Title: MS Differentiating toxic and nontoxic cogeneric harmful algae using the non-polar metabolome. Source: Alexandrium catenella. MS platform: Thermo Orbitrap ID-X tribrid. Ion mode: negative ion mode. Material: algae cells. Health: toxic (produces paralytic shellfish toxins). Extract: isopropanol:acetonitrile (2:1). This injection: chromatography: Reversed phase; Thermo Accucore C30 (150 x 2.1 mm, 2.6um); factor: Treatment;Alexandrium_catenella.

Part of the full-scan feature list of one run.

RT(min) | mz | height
1.03 | 705.328 | 8.4e4
1.03 | 437.143 | 8.0e4
1.03 | 629.153 | 7.8e4
1.03 | 717.169 | 7.5e4
1.03 | 297.125 | 1.1e5
1.04 | 1273.790 | 1.2e5
1.04 | 1079.747 | 1.1e5
1.04 | 301.145 | 8.7e4
1.06 | 309.171 | 9.7e4
1.07 | 420.251 | 3.3e5
1.07 | 374.245 | 1.4e5
1.07 | 622.359 | 1.2e5
1.07 | 1243.780 | 9.2e4
1.07 | 226.995 | 9.2e4
1.07 | 261.150 | 8.9e4
1.07 | 236.106 | 8.6e4
1.08 | 488.239 | 2.1e5
1.08 | 283.138 | 8.8e4
1.08 | 194.989 | 8.0e4
1.08 | 532.234 | 7.8e4
1.09 | 1115.716 | 7.2e4
1.10 | 387.286 | 2.5e5
1.10 | 294.179 | 1.3e5
1.10 | 303.160 | 1.0e5
1.11 | 351.181 | 1.6e5
1.11 | 407.169 | 1.3e5
1.11 | 212.911 | 9.5e4
1.12 | 421.155 | 4.1e5
1.12 | 699.158 | 3.1e5
1.12 | 512.961 | 2.7e5
1.12 | 629.369 | 8.5e4
1.12 | 638.354 | 8.0e4
1.12 | 351.008 | 7.3e4
1.14 | 468.971 | 1.1e5
1.14 | 671.327 | 1.0e5
1.14 | 195.139 | 8.9e4
1.14 | 529.258 | 8.2e4
1.15 | 423.152 | 1.5e5
1.15 | 242.083 | 1.5e5
1.16 | 422.159 | 9.1e4
